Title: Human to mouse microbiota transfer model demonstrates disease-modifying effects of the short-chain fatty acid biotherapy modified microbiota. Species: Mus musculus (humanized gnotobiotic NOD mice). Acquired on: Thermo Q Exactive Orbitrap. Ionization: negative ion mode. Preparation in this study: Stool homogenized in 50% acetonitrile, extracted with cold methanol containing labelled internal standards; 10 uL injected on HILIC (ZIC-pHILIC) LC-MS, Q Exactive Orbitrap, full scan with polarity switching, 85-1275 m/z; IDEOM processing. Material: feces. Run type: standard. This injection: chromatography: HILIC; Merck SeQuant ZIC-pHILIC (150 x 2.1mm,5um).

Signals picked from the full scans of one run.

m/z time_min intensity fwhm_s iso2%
320.0343 3.76 2.7e5 19 -
333.2066 3.76 2.6e5 27 -
205.1233 3.76 2.6e5 13 -
125.0971 3.76 2.5e5 24 -
211.1338 3.76 2.5e5 21 -
99.0814 3.78 5.9e5 24 -
107.0361 3.78 1.6e5 8 -
163.0616 3.79 4.6e5 20 -
253.1444 3.79 2.0e5 17 -
132.0566 3.81 1.6e5 7 -
157.1232 3.83 3.4e7 12 -
220.1091 3.83 4.1e5 27 -
106.0409 3.84 1.0e6 4 -
206.0933 3.86 1.1e6 26 -
155.1077 3.87 3.4e5 17 -
157.1407 3.87 2.0e5 10 -
386.2117 3.89 4.1e5 18 -
257.1545 3.90 8.1e5 18 -
226.1810 3.92 2.6e5 23 -
163.1127 3.95 4.7e5 33 -
192.0777 3.97 8.8e5 41 -
109.0406 3.98 3.6e5 4 -
132.0567 3.98 3.5e5 4 -
136.0515 3.98 3.3e5 5 -
107.0362 3.98 2.9e5 6 -
177.0919 3.98 2.6e5 33 -
133.0518 3.98 2.0e5 4 -
145.0517 3.98 2.0e5 6 -
149.0970 3.98 1.7e5 33 -
171.0667 3.98 1.7e5 4 -
172.9579 3.98 1.6e5 6 -
120.0567 3.98 1.6e5 7 -
159.0669 3.98 1.6e5 5 -
106.0409 4.00 6.0e5 6 -
166.0395 4.01 8.6e5 17 -
165.0407 4.03 9.4e6 17 -
167.0376 4.03 6.8e5 16 -
148.9524 4.03 3.1e5 9 -
143.1076 4.04 7.7e6 13 -
149.0094 4.04 1.1e6 15 -
206.0568 4.06 8.3e5 22 -
96.9696 4.07 2.6e5 36 -
603.2137 4.07 1.7e5 16 -
94.9805 4.12 1.4e6 87 -
741.4966 4.12 3.9e5 42 -
141.0920 4.17 2.3e5 21 -
391.3536 4.20 4.3e5 8 -
96.9696 4.21 3.2e5 32 -
242.1761 4.23 1.8e6 15 -
394.2943 4.23 7.1e5 22 -
457.2574 4.23 2.1e5 30 -
449.2441 4.23 1.9e5 21 -
490.3053 4.23 1.9e5 25 -
783.5774 4.24 2.9e6 17 -
413.2668 4.24 1.6e6 31 -
806.5627 4.24 6.9e5 16 -
476.2696 4.24 6.4e5 27 -
828.5424 4.24 1.9e5 16 -
208.0725 4.24 1.8e5 15 -
602.3730 4.24 1.6e5 26 -
454.2816 4.26 5.5e5 15 -
713.4732 4.26 5.4e5 33 -
431.2769 4.26 5.1e5 30 -
389.2687 4.26 4.3e5 22 -
97.8216 4.26 3.0e5 19 -
715.4713 4.26 2.4e5 29 -
391.2154 4.27 5.9e5 11 -
427.2605 4.27 4.1e5 13 44
784.5807 4.29 1.6e6 18 9
391.2844 4.30 1.3e8 22 4
475.2677 4.30 1.8e6 30 -
487.3054 4.30 1.2e6 44 40
805.5592 4.30 1.2e6 19 -
477.2700 4.30 2.0e5 18 -
87.0666 4.30 1.8e5 13 -
455.2846 4.30 1.7e5 16 -
195.0661 4.32 7.8e5 16 -
911.5206 4.32 2.2e5 27 -
432.2803 4.32 1.7e5 20 -
437.2906 4.33 3.0e5 19 -
335.2226 4.33 2.6e5 25 -
169.1232 4.33 2.4e5 43 -
714.4756 4.33 2.4e5 31 -
807.5651 4.33 2.0e5 14 -
491.2409 4.33 1.9e5 20 -
391.3820 4.35 5.0e5 5 -
239.1400 4.35 1.8e5 47 -
497.2500 4.37 6.2e5 38 -
827.5408 4.37 2.8e5 24 -
392.2450 4.37 2.0e5 19 -
164.0464 4.38 1.8e6 16 -
391.3530 4.38 4.0e5 13 -
187.0613 4.38 2.3e5 15 -
106.0409 4.40 3.0e6 4 -
109.0406 4.40 1.7e6 4 -
163.0623 4.40 1.0e6 7 -
91.0300 4.40 3.1e5 4 -
157.0512 4.40 3.0e5 5 -
137.0355 4.40 2.8e5 4 -
146.0359 4.40 2.0e5 9 -
